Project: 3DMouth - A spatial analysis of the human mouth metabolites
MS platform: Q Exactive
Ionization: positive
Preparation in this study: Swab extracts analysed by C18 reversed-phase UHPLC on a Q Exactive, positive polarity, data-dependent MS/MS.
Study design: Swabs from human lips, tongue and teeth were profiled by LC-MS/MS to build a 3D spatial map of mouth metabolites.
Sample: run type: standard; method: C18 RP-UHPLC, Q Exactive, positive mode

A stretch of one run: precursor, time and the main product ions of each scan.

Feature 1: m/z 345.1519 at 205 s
- + (≤ 4 %): 83.923,147.840,173.082,319.101
- ++ (4–15 %): 155.072,301.094
- +++ (15–50 %): 300.087,318.097
- ++++ (> 50 %): 345.152

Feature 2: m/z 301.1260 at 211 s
- + (≤ 4 %): 84.961,100.991,155.072,156.085,184.958,217.959,268.999
- ++ (4–15 %): 194.943,212.955,284.097
- ++++ (> 50 %): 301.126

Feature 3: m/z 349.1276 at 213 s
- + (≤ 4 %): 170.875,173.083,217.107,289.914
- ++ (4–15 %): 90.978,114.092,155.072,173.070
- ++++ (> 50 %): 349.126

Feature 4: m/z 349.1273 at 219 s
- + (≤ 4 %): 78.996,106.912,155.072,157.156,160.141,282.907
- ++ (4–15 %): 90.978,111.045,114.092,173.083
- +++ (15–50 %): 173.070
- ++++ (> 50 %): 349.127

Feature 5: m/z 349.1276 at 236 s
- + (≤ 4 %): 80.066,173.083
- ++ (4–15 %): 111.046,114.093,173.070,217.109
- +++ (15–50 %): 90.978,155.072
- ++++ (> 50 %): 349.127

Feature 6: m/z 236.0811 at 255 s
- ++ (4–15 %): 83.050,84.961,89.061,90.978,96.941,101.061,112.050,120.103,124.047,129.055,159.034,172.058,174.085,177.056,181.040,181.065,183.915,191.062,214.926,218.111,231.936
- +++ (15–50 %): 111.045,156.075,163.028,173.081,193.100,201.926,203.941,214.086,217.109
- ++++ (> 50 %): 155.070,213.923,236.081

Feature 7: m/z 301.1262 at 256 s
- + (≤ 4 %): 79.943,89.945,99.082,155.072,198.224
- ++ (4–15 %): 186.224
- ++++ (> 50 %): 301.126

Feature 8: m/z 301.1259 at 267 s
- + (≤ 4 %): 84.962,88.077,155.072,221.744
- ++++ (> 50 %): 301.126

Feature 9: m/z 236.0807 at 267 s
- + (≤ 4 %): 95.087,127.847
- ++ (4–15 %): 83.050,84.961,90.978,101.061,111.082,129.056,137.014,142.878,149.072,156.075,159.034,159.068,169.935,177.057,179.109,181.040,181.063,183.914,214.071,219.936,229.076,231.936
- +++ (15–50 %): 111.046,163.030,173.083,193.100,201.925,203.941,214.089,217.110
- ++++ (> 50 %): 155.070,213.922,236.080

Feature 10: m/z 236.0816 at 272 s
- + (≤ 4 %): 84.961,127.077,159.068,166.076,219.937
- ++ (4–15 %): 83.050,87.045,101.061,111.081,119.003,129.056,169.935,177.057,181.064,183.915,191.060,201.925,203.940,217.108,229.078,231.935
- +++ (15–50 %): 111.045,156.075,163.028,173.081,181.041,193.100,214.089
- ++++ (> 50 %): 155.070,213.923,236.081

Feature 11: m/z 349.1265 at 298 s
- + (≤ 4 %): 124.122,150.842,173.083,217.110
- ++ (4–15 %): 111.045,114.093,155.072,173.070
- +++ (15–50 %): 90.978
- ++++ (> 50 %): 349.127

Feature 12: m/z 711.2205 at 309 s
- + (≤ 4 %): 298.076,317.089,328.084,335.100,346.096,360.074,371.063,388.070,400.094,418.104,711.219
- ++ (4–15 %): 334.096,370.059,417.105
- +++ (15–50 %): 316.085,399.094,416.101
- ++++ (> 50 %): 398.091

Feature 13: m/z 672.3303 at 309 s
- + (≤ 4 %): 270.102
- ++ (4–15 %): 287.111,315.142
- +++ (15–50 %): 269.100,314.138
- ++++ (> 50 %): 268.097,286.107

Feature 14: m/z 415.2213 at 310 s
- + (≤ 4 %): 111.045,217.110,270.106,286.078,315.148,317.093,334.062,334.102,345.158,371.080,388.073,399.101
- ++ (4–15 %): 103.096,119.086,155.073,173.083,287.111,314.139,316.085
- +++ (15–50 %): 102.128,269.100,286.107,398.091
- ++++ (> 50 %): 102.092,268.097

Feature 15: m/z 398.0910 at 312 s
- + (≤ 4 %): 111.044,147.065,268.096,276.091,286.108,292.085,299.080,318.089,329.089,342.065,344.080,347.099,361.078,371.062,378.084,389.074
- ++ (4–15 %): 298.074,328.086,335.099,346.096,360.075,370.059,388.070
- +++ (15–50 %): 317.089,334.096
- ++++ (> 50 %): 316.085,398.091

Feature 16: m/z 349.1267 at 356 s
- + (≤ 4 %): 201.109,250.939
- ++ (4–15 %): 114.092,155.071,173.070
- +++ (15–50 %): 90.978
- ++++ (> 50 %): 349.127

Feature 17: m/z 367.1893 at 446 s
- ++ (4–15 %): 118.969,160.990,285.140,340.172,344.173
- +++ (15–50 %): 116.985,131.002,143.000,145.016,151.089,157.016,158.995,170.995,175.008,176.988,179.004,181.052,185.011,187.029,191.004,191.024,199.026,203.021,304.151,305.142,322.159,323.159,339.168,341.169
- ++++ (> 50 %): 116.972,173.011,174.990,177.008,189.006,303.147,321.157

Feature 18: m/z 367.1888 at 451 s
- ++ (4–15 %): 143.000,157.018,197.063,199.027,285.141,340.176,344.180
- +++ (15–50 %): 116.972,116.985,118.968,131.002,145.016,151.087,158.997,170.995,175.008,176.988,179.001,181.052,185.011,187.029,191.004,191.024,203.021,304.149,305.142,322.159,323.153,339.167,341.163
- ++++ (> 50 %): 173.011,174.992,177.008,189.006,303.146,321.157

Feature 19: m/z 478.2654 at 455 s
- ++ (4–15 %): 98.985,111.045,112.963,127.077,156.075,223.066,239.976,240.004,299.066,434.217,441.350
- +++ (15–50 %): 173.083,217.109
- ++++ (> 50 %): 155.070,433.207

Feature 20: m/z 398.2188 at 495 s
- ++ (4–15 %): 159.013,316.172
- +++ (15–50 %): 118.968,118.982,121.968,129.056,132.996,144.997,147.011,160.991,172.993,177.006,178.986,181.001,183.050,187.009,189.024,192.007,193.001,193.019,201.024,205.020,211.082,315.169,335.172,353.182,369.202,370.197
- ++++ (> 50 %): 175.006,176.988,179.004,191.001,333.173,334.176,351.184,352.186

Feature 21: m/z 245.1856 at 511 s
- + (≤ 4 %): 83.051,83.087,84.082,91.928,111.045,114.129,116.973,117.961,148.088,156.076,165.115,168.037,181.045,191.048,206.142,234.902
- ++ (4–15 %): 115.095,118.968,128.144,155.072,199.228,212.883,230.893,235.900,240.878
- +++ (15–50 %): 158.117,198.221
- ++++ (> 50 %): 114.092,124.087,245.186

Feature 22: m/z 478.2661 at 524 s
- + (≤ 4 %): 92.094,136.925,185.913,287.276,434.215
- ++ (4–15 %): 111.045,173.083,200.240,389.187,478.272
- +++ (15–50 %): 155.072,433.207
- ++++ (> 50 %): 98.985

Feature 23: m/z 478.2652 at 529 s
- + (≤ 4 %): 92.129,96.996,123.118,129.056,221.864,276.863,280.170
- ++ (4–15 %): 90.978,111.045,173.083,217.109,254.716,433.336,478.271
- +++ (15–50 %): 155.070,200.240,433.207
- ++++ (> 50 %): 98.985

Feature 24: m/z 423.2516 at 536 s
- ++ (4–15 %): 157.018,167.037,175.008,179.004,213.042,217.037,343.193,358.211
- +++ (15–50 %): 116.973,116.986,131.000,143.000,145.018,158.995,170.995,176.988,177.008,181.052,185.011,187.029,191.004,191.024,195.068,199.026,203.021,341.199,360.212,361.204,378.223,379.215,395.230
- ++++ (> 50 %): 173.011,174.990,189.006,359.209,377.220

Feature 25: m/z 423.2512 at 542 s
- ++ (4–15 %): 89.060,143.000,157.016,167.036,170.995,175.008,176.988,179.001,195.068,199.026,213.042,237.114
- +++ (15–50 %): 116.972,116.985,131.000,145.016,158.995,173.011,177.008,181.052,185.011,187.029,191.004,191.024,203.021,341.199,358.212,360.212,361.204,378.223,379.215,395.230
- ++++ (> 50 %): 174.992,189.006,359.209,377.220

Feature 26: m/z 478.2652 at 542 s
- ++ (4–15 %): 111.045,126.947,156.194,217.110,268.821,325.951,389.182,411.170,411.257,433.335,434.219,437.200,442.338,478.268
- +++ (15–50 %): 90.978,98.985,173.082,200.241
- ++++ (> 50 %): 155.070,433.206

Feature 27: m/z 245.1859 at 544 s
- + (≤ 4 %): 83.050,83.086,110.072,111.044,114.128,117.960,122.071,137.082,155.070,159.048,159.121,163.098,165.114,189.113,200.229,204.124,206.140,212.879,236.897
- ++ (4–15 %): 115.095,118.968,128.143,148.087,230.890,235.895,240.874
- +++ (15–50 %): 158.117,198.221,199.225,245.186
- ++++ (> 50 %): 114.092,124.087

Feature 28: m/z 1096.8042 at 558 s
- + (≤ 4 %): 81.071,83.087,87.045,95.017,95.087,97.103,104.080,109.103,144.111,147.049,225.044,299.066,309.246,313.279,353.308,447.355,492.178
- ++ (4–15 %): 89.061,133.088,147.102,269.221,270.251,281.248,297.278
- +++ (15–50 %): 103.076,310.282,1096.793
- ++++ (> 50 %): 269.247,309.279

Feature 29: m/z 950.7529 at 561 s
- + (≤ 4 %): 81.071,87.045,97.102,104.079,107.087,109.102,147.049,225.046,255.195,284.270,341.225,345.673,397.251,490.780,950.765
- ++ (4–15 %): 89.061,95.017,95.087,133.088,147.104,255.208,270.320,281.253,283.268
- +++ (15–50 %): 103.076,256.235,310.282
- ++++ (> 50 %): 255.232,309.278

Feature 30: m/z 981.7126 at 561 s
- + (≤ 4 %): 87.045,91.058,115.076,117.092,145.069,149.045,167.057,173.101,237.081,249.084,253.168,355.073,477.201,501.860,578.630
- ++ (4–15 %): 89.061,95.017,104.080,133.087,147.049,225.046,299.066
- +++ (15–50 %): 147.103
- ++++ (> 50 %): 103.076,981.722

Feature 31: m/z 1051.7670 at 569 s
- + (≤ 4 %): 83.087,87.045,91.058,95.087,97.103,109.103,117.092,147.049,167.057,227.024,309.246,359.032,447.352,622.605,702.899,712.838,953.544
- ++ (4–15 %): 81.071,89.060,95.017,104.080,133.088,147.101,225.048,269.221,270.250,281.248,297.284,310.287
- ++++ (> 50 %): 103.076,269.247,309.278,1051.762

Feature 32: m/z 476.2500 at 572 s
- + (≤ 4 %): 85.077,98.985,104.956,107.087,111.045,116.145,130.160,150.981,266.832,422.224
- ++ (4–15 %): 173.083,217.110,389.188
- +++ (15–50 %): 201.241,434.212
- ++++ (> 50 %): 155.070,200.237,433.207

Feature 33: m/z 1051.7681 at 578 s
- + (≤ 4 %): 81.071,83.087,87.045,91.059,104.080,117.092,133.078,149.047,167.057,191.076,227.025,285.014,299.066,339.825,344.982,353.310,359.032,447.353,469.449
- ++ (4–15 %): 89.060,95.017,95.087,133.088,147.049,147.102,225.047,269.221,270.251,281.248,297.284,309.246,310.282
- ++++ (> 50 %): 103.076,269.247,309.278,1051.763

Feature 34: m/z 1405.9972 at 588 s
- + (≤ 4 %): 95.017,147.048,177.849,212.898,229.807,304.055,309.279,333.118,399.719,550.755,852.659,963.967,982.551,1104.214,1123.724,1168.951
- ++ (4–15 %): 89.061,147.102,310.285
- +++ (15–50 %): 103.076
- ++++ (> 50 %): 1405.990

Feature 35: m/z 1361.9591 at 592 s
- + (≤ 4 %): 133.086,193.964,300.340,462.730,714.499,812.783,1079.717
- ++ (4–15 %): 147.102,309.279,310.281,311.286
- +++ (15–50 %): 103.076
- ++++ (> 50 %): 1361.962

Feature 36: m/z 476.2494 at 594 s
- + (≤ 4 %): 78.997,87.093,116.144,130.160,156.075,255.295,389.185,422.824
- ++ (4–15 %): 85.077,98.986,111.046,173.083,217.111,434.212
- +++ (15–50 %): 155.070,201.241,433.207
- ++++ (> 50 %): 200.237

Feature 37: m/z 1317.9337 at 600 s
- + (≤ 4 %): 81.071,89.061,122.165,147.048,147.103,311.288,422.948,453.458,460.282,1036.693
- ++ (4–15 %): 309.279,310.283,1035.687
- +++ (15–50 %): 103.076
- ++++ (> 50 %): 1317.936

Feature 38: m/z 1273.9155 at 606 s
- + (≤ 4 %): 79.878,89.061,95.017,104.079,133.087,147.048,147.102,286.192,311.287,991.662,992.655
- ++ (4–15 %): 103.076,309.279,310.283
- ++++ (> 50 %): 1273.910

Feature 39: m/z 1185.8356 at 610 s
- + (≤ 4 %): 79.056,95.017,104.080,117.092,133.087,213.903,442.692,650.616,828.846,915.046
- ++ (4–15 %): 89.061,310.288,311.290,904.628
- +++ (15–50 %): 147.104,309.284,903.605
- ++++ (> 50 %): 103.076

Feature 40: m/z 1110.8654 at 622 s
- + (≤ 4 %): 81.071,83.086,85.102,87.044,89.060,97.101,109.101,117.091,123.117,133.086,147.102,281.248,311.295,327.289,353.304
- ++ (4–15 %): 95.086,103.076,310.282
- +++ (15–50 %): 284.266
- ++++ (> 50 %): 283.263,309.279
